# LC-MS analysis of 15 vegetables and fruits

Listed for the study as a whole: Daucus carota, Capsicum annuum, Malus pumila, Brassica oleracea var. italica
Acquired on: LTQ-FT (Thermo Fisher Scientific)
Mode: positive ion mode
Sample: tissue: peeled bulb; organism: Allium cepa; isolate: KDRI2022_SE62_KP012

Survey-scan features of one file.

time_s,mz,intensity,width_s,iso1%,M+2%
6022,657.573,7.2e3,36,-,-
6022,392.226,6.7e3,36,-,-
6022,653.500,6.4e3,48,-,-
6022,612.354,4.3e3,59,-,-
6027,663.451,1.3e4,140,-,-
6027,1075.296,1.0e4,40,-,-
6027,702.531,9.8e3,55,-,-
6027,484.275,9.5e3,64,-,-
6027,632.349,7.1e3,28,-,-
6030,345.282,2.7e4,78,-,-
6030,747.087,2.1e4,195,-,-
6030,613.691,1.6e4,109,-,-
6030,846.068,1.2e4,103,-,-
6030,377.325,9.0e3,41,-,-
6030,426.289,8.2e3,65,-,-
6030,426.234,7.6e3,159,-,-
6034,612.644,2.8e4,101,-,-
6034,658.518,2.1e4,55,-,-
6034,615.791,1.4e4,341,-,-
6034,394.352,1.1e4,21,-,-
6034,271.188,5.0e3,54,-,-
6038,364.343,9.1e3,17,-,-
6038,702.210,6.8e3,14,-,-
6042,690.544,1.8e4,75,-,-
6042,633.113,1.3e4,109,-,-
6042,350.326,1.0e4,19,-,-
6042,629.198,9.1e3,35,-,-
6042,283.263,8.5e3,111,-,-
6042,544.295,8.0e3,27,-,-
6042,470.260,7.2e3,46,-,-
6042,790.586,7.1e3,27,-,-
6042,616.356,6.4e3,59,-,-
6046,649.558,2.6e4,12,-,-
6046,548.612,1.5e4,131,-,-
6046,961.851,1.3e4,12,-,-
6046,628.199,1.1e4,160,-,-
6046,520.582,1.0e4,65,-,-
6046,527.434,9.7e3,46,-,-
6046,746.568,9.5e3,19,-,-
6046,448.262,7.8e3,23,-,-
6046,428.248,6.1e3,31,-,-
6046,408.222,5.0e3,27,-,-
6048,614.486,2.9e4,23,-,-
6048,686.189,2.1e4,42,54,40
6048,427.378,1.0e4,42,-,-
6048,468.282,9.2e3,74,-,-
6048,528.303,7.8e3,52,-,-
6048,570.318,7.0e3,30,-,-
6050,649.924,1.2e4,40,-,-
6050,407.279,1.2e4,19,-,-
6050,558.315,7.8e3,100,-,-
6050,408.279,6.7e3,51,-,-
6050,632.343,6.6e3,49,-,-
6053,639.556,6.0e4,190,-,-
6053,249.206,1.7e4,155,-,-
6053,670.709,1.0e4,86,-,-
6053,700.195,7.1e3,23,-,-
6053,483.406,6.8e3,35,-,-
6057,570.459,3.1e4,42,-,-
6061,336.326,2.0e4,22,-,-
6061,687.180,1.3e4,38,-,-
6061,657.569,1.2e4,53,-,-
6061,1074.316,1.2e4,19,-,-
6061,502.220,9.8e3,23,-,-
6061,586.348,7.0e3,35,-,-
6064,438.379,1.5e4,40,-,-
6064,452.392,9.1e3,26,-,-
6064,465.376,8.0e3,30,-,-
6069,394.351,1.0e4,30,-,-
6069,409.218,8.5e3,37,-,-
6069,436.253,6.6e3,93,-,-
6069,414.234,6.6e3,37,-,-
6069,598.346,6.4e3,43,-,-
6069,667.184,4.9e3,19,-,-
6072,546.597,2.3e4,223,-,-
6072,1251.146,1.7e4,19,-,-
6072,377.325,1.4e4,38,-,-
6072,655.585,1.2e4,27,-,-
6072,694.496,9.4e3,86,-,-
6072,718.537,7.3e3,23,-,-
6072,500.273,6.4e3,38,-,-
6072,582.355,6.1e3,35,-,-
6077,280.264,6.1e4,17,-,-
6077,592.548,4.7e4,17,-,-
6077,843.094,2.3e4,117,-,-
6077,466.264,1.0e4,69,-,-
6077,939.849,9.5e3,30,-,-
6077,350.327,8.0e3,33,-,-
6077,492.546,6.1e3,15,-,-
6080,615.495,7.7e3,33,-,-
6080,616.362,6.6e3,45,-,-
6080,366.215,5.8e3,40,-,-
6083,436.307,2.1e4,11,-,-
6083,198.185,1.4e4,204,-,-
6083,482.272,8.1e3,42,-,-
6083,486.286,6.6e3,29,-,-
6085,640.562,4.3e4,184,-,-
6085,954.867,1.4e4,32,-,-
6085,405.265,1.0e4,11,-,-
6085,540.305,9.6e3,92,-,-
